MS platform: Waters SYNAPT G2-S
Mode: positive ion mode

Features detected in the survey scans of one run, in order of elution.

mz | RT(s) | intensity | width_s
319.226 | 444 | 2.0e3 | 20
85.101 | 448 | 2.1e3 | 43
355.283 | 448 | 2.1e3 | 61
420.317 | 448 | 1.9e3 | 84
447.346 | 448 | 1.8e3 | 75
95.086 | 451 | 2.2e3 | 119
892.538 | 454 | 4.5e3 | 20
769.547 | 457 | 1.3e4 | 58
121.101 | 460 | 2.4e3 | 119
104.107 | 460 | 2.2e3 | 17
814.571 | 460 | 2.1e3 | 32
114.111 | 463 | 2.0e3 | 49
250.178 | 467 | 3.4e3 | 119
789.481 | 467 | 3.4e3 | 20
415.272 | 467 | 2.9e3 | 113
317.115 | 467 | 2.6e3 | 90
114.091 | 467 | 2.5e3 | 90
472.321 | 467 | 2.4e3 | 81
118.122 | 467 | 2.2e3 | 52
226.180 | 467 | 2.1e3 | 40
327.228 | 467 | 1.9e3 | 32
433.330 | 467 | 1.8e3 | 20
585.434 | 470 | 2.5e3 | 119
465.338 | 470 | 2.3e3 | 52
647.934 | 470 | 2.2e3 | 49
470.331 | 470 | 2.1e3 | 52
200.073 | 470 | 2.0e3 | 49
139.086 | 470 | 2.0e3 | 52
529.370 | 473 | 3.0e3 | 119
654.602 | 473 | 2.7e3 | 52
289.253 | 473 | 2.7e3 | 37
535.901 | 473 | 2.5e3 | 84
936.565 | 473 | 2.1e3 | 18
832.633 | 473 | 2.1e3 | 78
621.440 | 473 | 2.1e3 | 55
474.862 | 473 | 2.1e3 | 52
640.535 | 473 | 2.0e3 | 87
569.378 | 473 | 2.0e3 | 24
609.281 | 473 | 1.9e3 | 43
713.973 | 473 | 1.9e3 | 52
468.388 | 473 | 1.9e3 | 37
491.372 | 473 | 1.8e3 | 46
152.989 | 473 | 1.7e3 | 49
768.589 | 476 | 1.2e4 | 12
431.240 | 476 | 3.1e3 | 119
606.941 | 476 | 2.2e3 | 119
817.643 | 476 | 2.2e3 | 52
673.483 | 476 | 2.1e3 | 34
293.174 | 476 | 2.1e3 | 20
660.439 | 476 | 2.1e3 | 20
670.448 | 476 | 2.0e3 | 24
321.131 | 476 | 2.0e3 | 49
280.263 | 476 | 1.9e3 | 38
319.226 | 476 | 1.9e3 | 49
700.557 | 476 | 1.9e3 | 26
227.176 | 479 | 3.1e3 | 376
501.337 | 479 | 2.8e3 | 81
149.107 | 479 | 2.7e3 | 87
505.890 | 479 | 2.5e3 | 133
121.040 | 479 | 2.5e3 | 119
667.412 | 479 | 2.4e3 | 119
521.332 | 479 | 2.4e3 | 90
172.095 | 479 | 2.2e3 | 46
727.449 | 479 | 2.1e3 | 49
560.327 | 479 | 2.0e3 | 52
629.457 | 479 | 1.9e3 | 44
150.112 | 483 | 7.5e3 | 96
580.428 | 483 | 2.6e3 | 116
683.925 | 483 | 2.3e3 | 72
273.167 | 483 | 1.9e3 | 52
648.437 | 483 | 1.9e3 | 52
579.862 | 483 | 1.8e3 | 18
692.617 | 486 | 8.8e3 | 61
794.604 | 486 | 6.6e3 | 12
164.128 | 486 | 3.3e3 | 90
456.316 | 486 | 3.2e3 | 119
355.077 | 486 | 2.9e3 | 119
224.128 | 486 | 2.4e3 | 98
443.303 | 486 | 2.4e3 | 81
535.334 | 486 | 2.2e3 | 52
756.536 | 486 | 2.2e3 | 29
426.218 | 486 | 2.2e3 | 52
195.125 | 486 | 2.1e3 | 81
349.183 | 486 | 2.1e3 | 49
558.414 | 486 | 2.0e3 | 47
267.158 | 486 | 1.9e3 | 20
312.167 | 486 | 1.8e3 | 34
365.161 | 486 | 1.8e3 | 18
813.570 | 489 | 3.8e3 | 75
309.204 | 489 | 3.0e3 | 119
137.096 | 489 | 2.8e3 | 119
557.347 | 489 | 2.6e3 | 501
277.105 | 489 | 2.1e3 | 52
310.236 | 489 | 2.1e3 | 37
696.437 | 489 | 2.0e3 | 49
678.475 | 489 | 2.0e3 | 41
604.354 | 489 | 2.0e3 | 52
543.339 | 489 | 1.9e3 | 58
437.313 | 489 | 1.9e3 | 34
556.442 | 489 | 1.9e3 | 38
